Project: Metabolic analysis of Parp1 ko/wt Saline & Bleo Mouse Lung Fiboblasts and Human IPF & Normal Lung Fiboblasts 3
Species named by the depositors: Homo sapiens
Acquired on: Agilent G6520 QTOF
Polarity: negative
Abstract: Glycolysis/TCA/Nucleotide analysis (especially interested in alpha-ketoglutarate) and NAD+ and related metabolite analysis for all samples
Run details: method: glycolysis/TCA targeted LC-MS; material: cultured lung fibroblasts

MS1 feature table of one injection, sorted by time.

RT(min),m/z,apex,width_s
21.99,310.899,7.4e2,65
21.99,272.886,5.8e2,8
22.01,270.929,7.8e2,12
22.01,192.902,7.4e2,46
22.02,311.907,6.3e2,15
22.04,152.937,7.7e2,49
22.04,115.076,6.9e2,9
22.06,487.283,7.0e2,33
22.07,134.893,9.3e2,45
22.07,177.036,6.0e2,26
22.09,959.982,1.6e3,16
22.09,396.861,8.7e2,22
22.09,223.020,6.3e2,26
22.09,958.248,6.1e2,6
22.11,255.822,6.1e2,25
22.12,364.887,7.7e2,14
22.15,176.046,6.9e2,8
22.15,212.923,6.6e2,22
22.15,230.914,6.0e2,31
22.19,119.135,1.2e3,9
22.19,260.919,7.7e2,36
22.20,1080.008,7.6e2,167
22.20,1005.978,6.6e2,10
22.20,909.049,6.2e2,5
22.22,968.007,8.7e2,10
22.22,440.870,6.8e2,45
22.24,233.924,1.4e3,40
22.24,325.015,8.0e2,15
22.24,581.956,7.1e2,7
22.24,281.249,6.1e2,18
22.25,155.946,1.0e3,100
22.25,115.075,8.7e2,33
22.27,287.910,7.2e2,30
22.29,338.994,7.9e2,10
22.29,171.101,7.0e2,9
22.30,487.287,7.6e2,68
22.32,259.923,9.4e2,14
22.32,270.931,7.9e2,22
22.32,241.217,6.9e2,28
22.32,114.927,6.0e2,18
22.34,331.918,7.8e2,49
22.34,313.904,6.8e2,8
22.34,259.019,6.0e2,15
22.34,230.917,5.8e2,11
22.35,325.019,6.9e2,14
22.35,299.007,6.4e2,8
22.37,311.910,7.8e2,23
22.37,248.884,6.7e2,19
22.37,982.404,5.9e2,11
22.39,209.932,1.0e3,8
22.39,227.201,6.3e2,21
22.40,337.898,7.0e2,46
22.40,168.911,6.7e2,47
22.40,294.995,5.6e2,12
22.42,129.091,5.7e2,52
22.44,292.891,1.1e3,96
22.44,246.890,1.1e3,89
22.44,260.916,6.8e2,9
22.44,299.001,6.1e2,20
22.44,168.913,5.8e2,14
22.45,982.297,1.1e3,10
22.45,248.043,7.9e2,23
22.45,171.134,7.6e2,7
22.45,978.972,7.0e2,22
22.45,1177.237,6.4e2,61
22.45,255.821,6.1e2,13
22.45,882.024,6.0e2,25
22.45,785.980,5.8e2,9
22.47,284.267,7.3e2,22
22.49,257.924,1.3e3,72
22.49,209.934,1.3e3,80
22.49,281.246,7.3e2,11
22.49,856.980,6.9e2,78
22.50,285.100,1.1e3,18
22.50,119.135,1.0e3,8
22.50,208.070,7.9e2,52
22.50,364.888,7.3e2,46
22.50,270.936,7.1e2,8
22.50,250.980,6.4e2,6
22.52,134.896,9.3e2,5
22.54,276.930,7.8e2,51
22.54,581.953,5.8e2,13
22.55,214.914,6.8e2,53
22.57,313.911,7.2e2,18
22.57,121.033,5.6e2,30
22.59,156.945,9.0e2,25
22.62,233.921,1.2e3,8
22.64,522.982,1.5e3,16
22.64,306.075,1.4e3,36
22.64,192.900,6.2e2,8
22.65,984.006,1.3e3,42
22.65,338.990,1.0e3,23
22.65,121.030,5.7e2,7
22.67,1005.969,9.2e2,199
22.67,223.019,6.8e2,7
22.67,305.022,6.7e2,10
22.67,171.100,6.5e2,12
22.67,960.996,5.7e2,7
22.69,171.139,6.7e2,14
22.70,543.960,1.1e3,14
22.72,156.990,7.0e2,10
22.72,1005.960,6.9e2,16
22.72,177.038,6.1e2,25
22.74,299.005,8.4e2,17
22.74,1010.015,6.4e2,18
22.75,233.924,1.1e3,20
22.75,311.907,7.8e2,24
22.75,1008.002,5.8e2,23
22.77,882.029,5.8e2,21
22.78,294.993,6.5e2,15
22.80,337.898,8.1e2,10
22.80,257.816,6.1e2,10
22.83,294.990,6.0e2,30
22.83,171.101,6.0e2,11
22.85,338.896,5.6e2,29
22.87,984.001,1.3e3,14
22.87,331.917,7.9e2,24
22.87,248.039,6.3e2,11
22.87,287.913,5.6e2,19
22.88,155.946,1.3e3,22
22.88,311.910,9.1e2,15
22.88,116.967,9.1e2,19
22.88,143.107,7.6e2,13
22.88,380.904,6.4e2,37
22.88,287.909,6.0e2,20
22.90,193.053,1.0e3,93
22.90,94.980,6.8e2,23
22.92,119.135,1.2e3,19
22.92,208.070,6.8e2,20
22.93,259.920,1.1e3,52
22.93,292.889,1.0e3,44
22.93,156.991,6.7e2,10
22.97,284.266,7.8e2,42
22.98,171.136,6.4e2,18
22.98,196.903,6.0e2,33
23.00,132.936,7.3e2,9
23.00,281.248,6.0e2,8
23.03,156.944,9.8e2,26
23.05,192.958,7.2e2,10
23.05,1010.024,5.9e2,55
23.07,241.216,7.8e2,15
23.07,116.970,7.8e2,25
23.07,192.902,6.2e2,37
23.08,257.922,1.2e3,15
23.08,521.981,6.5e2,8
23.08,305.023,5.8e2,16
23.13,234.922,1.4e3,97
23.13,260.918,8.6e2,21
23.13,1177.236,6.3e2,126
23.15,1034.989,7.6e2,147
23.15,143.106,6.8e2,86
23.17,276.930,9.2e2,31
23.17,311.907,7.7e2,15
23.17,121.032,6.0e2,26
23.17,287.913,5.9e2,18
23.18,186.973,6.5e2,48
23.20,306.075,1.1e3,27
23.20,364.889,6.2e2,33
23.22,132.939,7.2e2,23
23.22,241.219,7.0e2,13
23.23,208.069,8.4e2,71
23.25,257.925,1.5e3,11
23.25,128.034,1.1e3,21
23.25,155.948,1.1e3,9
23.25,193.055,7.1e2,20
23.30,134.893,6.7e2,19
23.32,335.898,9.6e2,18
23.32,128.036,8.1e2,8
23.32,171.102,7.2e2,22
23.32,339.028,7.0e2,10
23.32,380.906,6.3e2,29
23.33,284.269,7.3e2,8
23.33,263.052,6.5e2,14
23.33,335.904,6.2e2,12
23.35,116.967,9.5e2,17
23.35,270.934,7.6e2,68
23.35,241.213,5.9e2,14
23.36,176.044,1.3e3,98
23.36,313.906,8.3e2,59
23.36,329.921,6.5e2,48
23.38,487.287,6.8e2,28
23.38,306.856,6.4e2,12
23.40,233.922,1.4e3,46
23.40,209.932,1.0e3,41
23.40,310.901,7.9e2,128
23.40,287.909,7.2e2,7
23.41,285.095,1.1e3,10
23.41,171.135,7.8e2,11
23.43,176.983,7.7e2,10
23.43,255.823,6.9e2,25
23.45,440.870,8.6e2,32
23.45,263.049,8.0e2,10
23.48,193.052,9.7e2,16
23.50,755.985,9.0e2,51
23.51,249.038,1.3e3,9
23.51,331.918,7.8e2,31
23.51,121.030,7.7e2,32
23.51,186.974,6.6e2,27
23.53,288.910,1.6e3,21
23.53,176.981,7.3e2,15
